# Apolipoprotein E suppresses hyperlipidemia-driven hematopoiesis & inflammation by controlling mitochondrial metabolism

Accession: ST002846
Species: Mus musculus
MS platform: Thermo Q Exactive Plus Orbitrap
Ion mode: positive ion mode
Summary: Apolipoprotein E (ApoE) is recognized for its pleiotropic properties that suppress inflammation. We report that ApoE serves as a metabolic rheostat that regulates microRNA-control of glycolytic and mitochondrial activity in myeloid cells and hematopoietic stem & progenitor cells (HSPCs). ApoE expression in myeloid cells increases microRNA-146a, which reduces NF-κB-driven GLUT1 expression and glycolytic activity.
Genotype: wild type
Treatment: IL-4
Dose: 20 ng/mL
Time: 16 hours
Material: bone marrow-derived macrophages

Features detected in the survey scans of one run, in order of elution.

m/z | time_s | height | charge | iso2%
238.967 | 713 | 4.7e5 | - | -
173.021 | 713 | 4.3e5 | - | -
560.078 | 713 | 3.3e5 | 1 | -
204.087 | 713 | 2.3e5 | - | -
271.028 | 713 | 1.7e5 | - | -
347.085 | 713 | 1.7e5 | - | -
582.060 | 713 | 1.7e5 | - | -
604.043 | 713 | 1.0e5 | - | -
104.953 | 713 | 9.9e4 | - | -
214.907 | 713 | 7.6e4 | - | -
237.996 | 713 | 6.6e4 | - | -
138.055 | 713 | 5.8e4 | - | -
328.962 | 713 | 5.7e4 | - | -
227.064 | 715 | 4.1e5 | - | -
249.046 | 715 | 3.6e5 | - | -
195.003 | 715 | 2.4e5 | - | -
232.959 | 715 | 2.0e5 | - | -
320.969 | 715 | 1.8e5 | - | -
254.941 | 715 | 1.1e5 | - | -
258.011 | 715 | 1.0e5 | - | -
197.975 | 715 | 9.7e4 | - | -
221.014 | 715 | 8.6e4 | - | -
369.067 | 715 | 7.0e4 | - | -
245.113 | 715 | 6.9e4 | - | -
411.051 | 715 | 6.7e4 | - | -
190.047 | 715 | 5.7e4 | - | -
134.966 | 716 | 1.2e6 | - | -
238.952 | 716 | 4.0e5 | - | -
296.098 | 716 | 4.0e5 | - | -
175.993 | 716 | 3.7e5 | - | -
376.091 | 716 | 3.4e5 | - | -
172.922 | 716 | 2.0e5 | - | -
398.073 | 716 | 1.8e5 | - | -
345.106 | 716 | 1.6e5 | - | -
340.062 | 716 | 1.1e5 | - | -
298.960 | 716 | 1.0e5 | - | -
420.055 | 716 | 9.1e4 | - | -
433.112 | 716 | 8.4e4 | - | -
254.926 | 716 | 8.3e4 | - | -
367.087 | 716 | 7.6e4 | - | -
236.002 | 716 | 6.1e4 | - | -
235.092 | 718 | 3.2e5 | - | -
318.079 | 718 | 2.1e5 | - | -
150.940 | 718 | 1.9e5 | - | -
186.988 | 718 | 1.8e5 | - | -
278.087 | 718 | 8.4e4 | - | -
257.984 | 718 | 8.3e4 | - | -
339.070 | 718 | 8.0e4 | - | -
279.056 | 718 | 6.6e4 | - | -
257.075 | 718 | 6.0e4 | - | -
214.969 | 720 | 1.2e5 | - | -
195.025 | 720 | 8.6e4 | - | -
251.979 | 720 | 6.4e4 | - | -
431.073 | 721 | 9.4e5 | 1 | -
144.927 | 721 | 4.8e5 | - | -
235.030 | 721 | 3.5e5 | - | -
453.055 | 721 | 3.3e5 | - | -
213.048 | 721 | 2.8e5 | - | -
475.036 | 721 | 2.0e5 | - | -
318.129 | 721 | 2.0e5 | - | -
257.012 | 721 | 1.4e5 | - | -
330.046 | 721 | 1.0e5 | - | -
105.033 | 721 | 9.3e4 | - | -
497.019 | 721 | 9.0e4 | - | -
340.111 | 721 | 6.4e4 | - | -
105.046 | 723 | 1.2e5 | - | -
208.162 | 723 | 5.5e4 | - | -
129.139 | 725 | 1.6e5 | - | -
126.022 | 725 | 1.3e5 | - | -
323.002 | 725 | 6.5e4 | - | -
464.071 | 726 | 9.0e4 | - | -
420.107 | 728 | 6.5e5 | 1 | -
442.089 | 728 | 2.2e5 | - | -
276.119 | 728 | 1.5e5 | - | -
766.036 | 728 | 8.0e4 | - | -
708.079 | 730 | 1.4e6 | 1 | 5
359.124 | 730 | 8.3e5 | 1 | -
194.079 | 730 | 3.8e5 | - | -
430.161 | 730 | 2.7e5 | 1 | -
702.071 | 730 | 2.2e5 | 1 | -
261.131 | 730 | 1.9e5 | - | -
724.054 | 730 | 1.7e5 | - | -
790.081 | 730 | 1.5e5 | - | -
173.078 | 730 | 1.5e5 | - | -
305.157 | 730 | 1.4e5 | - | -
330.098 | 730 | 1.3e5 | - | -
296.116 | 730 | 1.3e5 | - | -
302.103 | 730 | 1.2e5 | - | -
316.082 | 730 | 1.1e5 | - | -
304.061 | 730 | 1.1e5 | - | -
402.098 | 730 | 1.1e5 | - | -
390.989 | 730 | 9.8e4 | - | -
76.232 | 730 | 9.8e4 | - | -
349.183 | 730 | 9.6e4 | - | -
457.161 | 730 | 8.8e4 | - | -
303.087 | 730 | 7.5e4 | - | -
446.136 | 730 | 6.1e4 | - | -
347.025 | 732 | 6.9e5 | 1 | -
369.007 | 732 | 6.7e5 | 1 | -
342.069 | 732 | 6.6e5 | 1 | -
